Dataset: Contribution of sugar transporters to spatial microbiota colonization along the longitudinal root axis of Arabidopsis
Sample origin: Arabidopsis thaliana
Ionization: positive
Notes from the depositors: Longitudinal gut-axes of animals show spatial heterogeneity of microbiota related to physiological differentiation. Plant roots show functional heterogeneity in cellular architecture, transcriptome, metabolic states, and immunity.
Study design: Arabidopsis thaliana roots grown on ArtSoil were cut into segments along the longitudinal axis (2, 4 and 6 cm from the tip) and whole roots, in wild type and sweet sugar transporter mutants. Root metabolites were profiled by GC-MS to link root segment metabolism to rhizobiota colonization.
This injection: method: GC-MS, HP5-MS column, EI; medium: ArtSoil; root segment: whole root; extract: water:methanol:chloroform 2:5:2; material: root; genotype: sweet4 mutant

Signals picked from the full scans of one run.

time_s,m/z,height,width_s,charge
778,156.1,5.1e4,2,1
781,100.1,1.2e5,2,1
781,113.1,3.2e4,2,-
782,204.1,1.5e5,2,1
782,217.1,1.5e5,2,1
782,73.1,1.4e5,2,-
782,333.2,3.7e4,2,1
782,191.1,2.9e4,2,1
783,260.1,4.7e4,2,1
795,73.1,3.0e5,2,1
795,203.1,1.9e5,1,-
795,319.1,1.2e5,2,1
795,149.0,3.6e4,2,1
795,227.1,2.6e5,1,1
795,217.1,2.0e5,2,-
795,156.1,1.2e5,2,1
795,205.1,1.1e5,2,1
795,317.2,9.7e4,1,1
795,204.1,6.8e4,2,-
795,218.1,6.6e4,2,-
795,307.1,6.0e4,2,1
795,189.1,4.6e4,2,-
795,216.1,4.3e4,1,-
795,126.0,3.6e4,2,-
795,131.0,3.2e4,3,-
795,133.0,3.2e4,2,-
795,188.1,3.0e4,2,-
796,103.0,7.8e4,2,1
796,117.0,4.5e4,3,-
796,129.1,8.2e4,2,-
796,116.0,3.0e4,2,-
796,186.1,5.1e5,2,1
796,155.0,4.6e5,2,-
796,128.0,2.7e5,2,-
796,171.0,1.7e5,2,1
796,146.0,1.4e5,2,-
796,101.0,1.0e5,2,-
796,127.0,6.1e4,2,-
796,77.0,5.3e4,2,-
796,130.0,5.2e4,2,-
796,102.0,5.1e4,2,-
796,154.1,4.2e4,2,-
810,243.1,3.2e4,2,-
810,171.1,2.9e4,2,-
811,292.1,5.0e4,2,-
811,217.1,1.1e5,2,-
811,333.1,6.0e4,2,1
811,103.0,4.0e4,3,1
811,394.2,3.2e4,2,1
811,117.0,2.8e4,5,-
811,205.1,9.8e4,2,1
812,299.1,1.2e5,1,1
812,315.1,3.4e4,1,1
812,357.1,1.2e5,1,1
813,139.1,5.7e4,2,-
813,116.0,5.5e4,2,-
813,130.1,5.0e4,2,-
813,115.0,4.8e4,2,-
814,156.1,2.0e6,2,1
814,155.1,7.8e5,2,-
814,73.1,7.4e5,2,1
814,245.1,7.2e5,2,1
814,147.1,4.9e5,5,1
814,203.1,2.7e5,2,-
814,347.2,1.9e5,2,1
814,128.1,1.5e5,2,-
814,131.1,1.5e5,2,-
814,145.1,1.1e5,2,-
814,229.1,1.1e5,2,-
814,114.1,7.7e4,2,-
814,204.1,7.4e4,2,-
814,133.0,7.1e4,2,-
814,362.2,7.0e4,2,1
814,100.0,7.0e4,2,-
814,227.1,6.5e4,2,-
814,230.1,6.3e4,2,-
814,273.1,6.3e4,2,1
814,126.1,5.7e4,2,-
814,301.1,5.5e4,2,1
814,142.1,5.5e4,2,-
814,129.1,5.2e4,3,-
814,188.1,4.8e4,2,-
814,132.0,4.2e4,2,-
814,216.1,3.8e4,2,-
814,244.1,3.4e4,2,-
814,228.1,3.1e4,2,-
814,72.1,3.1e4,2,-
814,272.1,2.9e4,2,-
814,257.1,5.1e4,2,-
814,218.1,1.7e5,2,-
814,232.1,8.2e4,2,1
814,217.1,5.8e5,1,-
814,219.1,6.9e4,2,1
814,305.1,3.7e4,1,1
814,191.1,3.6e4,2,1
815,450.2,5.5e4,1,1
817,292.1,3.7e4,2,1
825,292.1,3.5e4,2,1
829,214.1,7.6e4,2,1
829,77.0,5.8e4,3,-
829,121.1,5.6e4,2,1
829,120.0,4.9e4,2,-
831,334.2,4.0e4,2,1
838,204.1,9.7e4,1,1
838,191.1,4.8e4,2,1
841,273.1,2.9e5,2,1
841,73.1,1.5e5,3,1
841,347.1,6.8e4,2,1
841,375.1,6.7e4,2,1
841,363.1,6.6e4,2,1
841,211.0,3.7e4,2,1
841,465.2,2.9e4,2,1
846,217.1,3.9e4,2,-
857,73.1,3.1e5,2,1
857,173.0,2.2e5,2,1
857,157.0,1.6e5,2,1
857,290.1,5.8e4,2,1
857,129.0,5.5e4,2,-
857,133.0,3.7e4,2,-
857,316.1,1.5e5,2,1
857,245.1,9.8e4,4,-
857,246.1,3.5e4,3,-
862,264.1,3.0e4,2,1
866,228.1,1.0e5,2,1
866,129.0,5.1e4,2,-
866,213.1,4.5e4,2,1
870,173.0,5.8e4,2,1
870,157.0,4.0e4,2,1
870,316.1,3.6e4,2,1
875,205.1,8.4e4,2,1
875,275.1,5.4e4,2,1
875,305.1,2.9e4,2,-
875,217.1,1.1e5,2,1
875,219.1,4.1e4,2,-
875,292.1,4.1e4,2,1
875,103.0,4.1e4,3,1
875,247.1,3.7e4,2,1
875,129.0,2.9e4,2,-
875,157.0,4.1e4,2,-
875,319.1,3.3e4,2,1
876,131.0,5.1e4,2,-
876,133.0,3.9e4,2,-
876,204.1,3.7e4,2,-
876,116.0,3.0e4,2,-
876,331.2,1.0e6,2,1
876,73.1,6.8e5,2,1
876,147.1,4.6e5,2,1
876,188.1,3.5e5,2,-
876,187.1,2.6e5,2,-
876,243.1,2.1e5,2,1
876,189.1,1.9e5,2,-
876,100.0,1.6e5,2,-
876,201.1,1.3e5,2,-
876,261.1,1.3e5,2,1
876,316.1,1.2e5,2,-
876,357.1,9.7e4,2,1
876,146.1,9.0e4,2,-
876,171.1,7.9e4,2,-
876,356.1,7.6e4,1,-
876,173.1,7.5e4,2,-
876,330.2,6.9e4,2,-
876,130.0,5.4e4,2,-
876,190.1,5.1e4,2,-
876,258.1,5.1e4,2,-
876,317.1,4.6e4,2,-
876,174.0,4.4e4,2,-
876,172.1,4.2e4,2,-
876,202.1,4.1e4,2,-
876,72.1,3.5e4,2,-
876,132.0,3.1e4,2,-
876,101.0,2.9e4,2,-
876,431.2,3.0e5,1,1
876,446.2,2.8e5,1,1
878,428.2,4.8e4,2,1
879,518.3,8.0e4,2,1
881,191.1,8.0e4,2,1
882,204.1,6.8e5,2,-
882,133.0,1.7e5,2,1
882,295.1,2.9e4,2,1
882,218.1,5.5e4,2,-
885,149.0,4.4e4,3,1
885,319.2,7.9e5,2,1
885,205.1,5.4e5,2,1
885,147.1,4.5e5,3,-
885,73.1,4.4e5,2,1
885,160.1,2.8e5,2,1
885,217.1,2.5e5,2,1
885,103.1,1.1e5,2,1
885,157.0,9.1e4,2,1
885,129.1,8.7e4,2,-
885,117.0,7.3e4,2,1
885,229.1,7.1e4,2,-
885,189.1,5.8e4,2,-
885,307.2,3.3e4,2,1
885,291.1,3.2e4,2,-
885,231.1,3.1e4,2,-
885,305.1,2.9e4,2,-
888,156.1,9.4e4,2,-
888,128.1,3.3e4,2,-
888,174.1,1.6e5,2,1
888,317.2,1.1e5,2,1
888,230.1,4.4e4,2,-
889,188.1,2.9e4,2,-
889,154.1,8.8e4,2,-
889,254.1,3.2e4,2,1
894,103.0,3.5e4,2,1
894,319.2,1.3e5,2,1
894,205.1,9.1e4,2,1
894,217.1,4.1e4,3,-
894,160.1,3.9e4,2,-
897,218.1,2.6e5,2,1
897,280.1,3.0e4,2,1
901,205.1,3.8e4,2,1
901,319.1,4.8e4,2,1
901,217.1,3.0e4,3,-
904,374.1,8.9e4,2,1
906,332.1,8.1e4,2,1
920,204.1,2.2e5,2,1
920,191.1,1.1e5,2,1
920,73.1,9.3e4,2,-
920,217.1,6.0e4,2,-
932,361.2,2.9e4,2,1
933,73.1,1.6e5,3,-
933,292.1,1.5e5,2,1
933,217.1,1.1e5,2,1
933,205.1,8.5e4,2,1
933,103.0,3.8e4,2,1
933,319.1,1.0e5,2,1
933,305.1,6.9e4,2,1
933,333.1,5.6e4,2,1
936,140.0,3.5e4,2,1
938,117.0,5.9e5,2,1
938,132.0,3.2e5,2,-
938,75.0,2.5e5,2,1
938,145.1,2.0e5,2,1
938,131.0,1.0e5,2,-
938,201.1,7.4e4,2,1
938,133.0,7.2e4,2,-
938,69.1,4.4e4,2,-
938,116.0,3.3e4,2,-
938,83.1,2.9e4,2,-
938,313.3,7.8e5,2,1
938,73.1,4.1e5,2,1
938,129.0,2.5e5,2,1
938,328.3,7.6e4,2,1
938,285.2,4.6e4,2,1
938,269.2,4.1e4,2,1
938,361.2,1.1e5,1,1
938,217.1,1.1e5,2,-
938,204.1,4.0e4,2,-
938,243.1,4.0e4,2,1
938,218.1,3.0e4,2,-
938,271.1,2.9e4,2,1
957,189.1,1.2e5,2,1
957,100.0,5.0e4,3,-
957,259.1,2.3e5,2,1
957,359.1,4.4e4,2,1
957,374.2,3.7e4,2,1
960,159.1,1.4e5,2,1
960,243.1,1.1e5,2,1
960,258.1,3.8e5,2,1
962,437.2,4.1e4,12,1
963,308.1,4.9e4,3,-
965,322.1,1.2e5,5,1
965,262.1,4.7e4,5,-
965,277.1,2.8e4,5,-
965,319.2,1.5e5,5,1
965,207.1,7.4e4,5,1
965,307.1,7.3e4,5,-
966,205.1,2.2e5,5,1
966,103.1,1.5e5,5,1
966,306.1,2.9e4,5,-
966,147.1,3.9e5,8,1
966,117.0,6.0e4,5,1
966,133.0,5.1e4,5,-
966,249.1,3.8e4,5,-
966,157.0,3.5e4,5,-
966,221.1,3.0e4,4,1
966,217.1,6.7e5,5,1
966,73.1,5.5e5,5,1
966,129.0,1.0e5,4,-
966,189.0,5.9e4,4,-
966,305.1,4.6e4,4,-
966,331.2,4.2e4,3,-
966,229.1,3.8e4,4,-
966,131.0,3.0e4,5,-
966,361.2,5.2e5,2,1
966,204.1,2.3e5,2,-
966,271.1,9.9e4,2,1
966,169.0,9.9e4,2,1
966,243.1,8.8e4,2,1
966,191.1,7.5e4,2,1
966,231.1,3.5e4,2,-
966,220.1,3.4e4,2,-
974,73.1,2.0e5,2,1
974,191.1,1.6e5,2,1
974,204.1,6.8e4,2,-
974,129.1,3.7e4,2,-
975,305.1,3.4e5,2,1
975,217.1,3.3e5,2,1
975,318.1,1.8e5,2,-
975,319.1,7.9e4,2,-
975,265.1,7.7e4,2,1
975,432.2,3.5e4,2,-
975,320.1,3.4e4,2,-
975,133.0,3.4e4,2,-
975,367.2,3.1e4,2,1
975,433.2,3.0e4,2,-
975,103.1,2.8e4,2,1
975,221.1,3.7e4,3,1
976,355.1,5.3e4,2,1
976,232.1,3.4e4,2,1
986,319.1,5.7e4,2,1
986,205.1,3.0e4,2,1
1018,333.1,7.8e4,2,1
1023,117.0,6.2e5,2,1
1023,132.0,3.7e5,2,-
1023,73.1,3.4e5,2,1
1023,129.0,2.6e5,2,1
1023,145.1,2.5e5,2,1
1023,75.0,2.4e5,2,1
1023,131.0,9.2e4,2,-
1023,201.1,9.0e4,2,-
1023,133.0,8.1e4,2,-
1023,69.1,5.0e4,2,-
1023,116.0,3.4e4,2,-
1023,185.1,3.4e4,2,1
1023,97.1,3.3e4,2,-
1023,257.2,3.2e4,2,1
1023,83.1,3.2e4,2,-
1023,187.1,3.0e4,2,-
1023,159.1,2.9e4,2,1
1023,95.1,2.8e4,2,-
1023,341.3,8.3e5,2,1
1023,356.3,1.2e5,2,1
1023,313.2,5.2e4,2,1
1023,297.2,4.7e4,2,1
1025,202.1,1.2e5,2,1
1026,299.1,9.9e4,2,1
1026,227.0,8.0e4,2,1
1026,315.1,6.1e4,2,1
1026,211.0,5.3e4,2,1
1026,191.1,3.1e4,2,1
1026,243.1,4.9e4,3,-
1027,242.1,1.1e5,2,-
1027,156.1,5.5e4,2,-
1027,325.1,4.9e4,1,1
1027,183.1,4.7e4,2,1
1027,128.1,4.5e4,2,-
1027,414.2,3.6e5,1,1
1032,333.1,8.5e4,2,1
1032,103.0,3.7e4,2,1
1037,429.1,5.9e4,2,1
1037,355.1,5.5e4,2,1
1037,221.1,4.1e4,2,1
1037,281.0,3.3e4,2,1
1043,218.1,5.1e4,2,1
1070,315.1,3.0e4,2,1
1070,217.1,2.8e4,3,-
1070,299.1,3.4e4,2,1
1075,73.1,9.3e4,2,1
1075,299.1,8.8e4,2,1
1075,387.1,7.1e4,2,1
1075,217.1,3.1e4,3,-
1075,247.1,3.0e4,2,1
1091,217.1,2.8e4,2,-
1094,221.1,7.9e4,2,1
1094,73.1,1.0e5,2,1
1094,281.0,8.0e4,2,1
1094,355.1,7.9e4,2,1
1094,429.1,7.5e4,2,1
1094,207.0,3.7e4,2,1
1094,503.2,3.5e4,2,1
1095,217.1,3.4e4,3,1
1113,318.1,4.3e4,2,1
1113,315.1,3.3e4,2,1
1137,204.1,3.3e4,2,1
1141,204.1,9.2e4,2,1
1142,217.1,3.6e4,3,-
1146,361.2,4.5e4,2,1
1148,73.1,1.2e5,3,1
1148,355.1,2.0e5,2,1
1148,221.1,1.4e5,2,1
1148,281.0,1.2e5,2,1
1148,429.1,9.2e4,2,1
1148,207.0,6.2e4,2,1
1148,503.2,4.5e4,2,1
1148,295.1,4.3e4,2,1
1148,341.0,3.9e4,2,1
1171,186.1,1.0e5,1,1
1171,218.1,3.2e4,2,-
1198,361.2,5.5e6,2,1
1198,217.1,1.8e6,2,1
1198,73.1,1.1e6,2,1
1198,437.2,9.6e5,2,1
1198,147.1,7.7e5,2,1
1198,271.1,7.3e5,2,1
1198,169.1,5.2e5,2,1
1198,451.3,4.1e5,2,1
1198,243.1,3.9e5,2,1
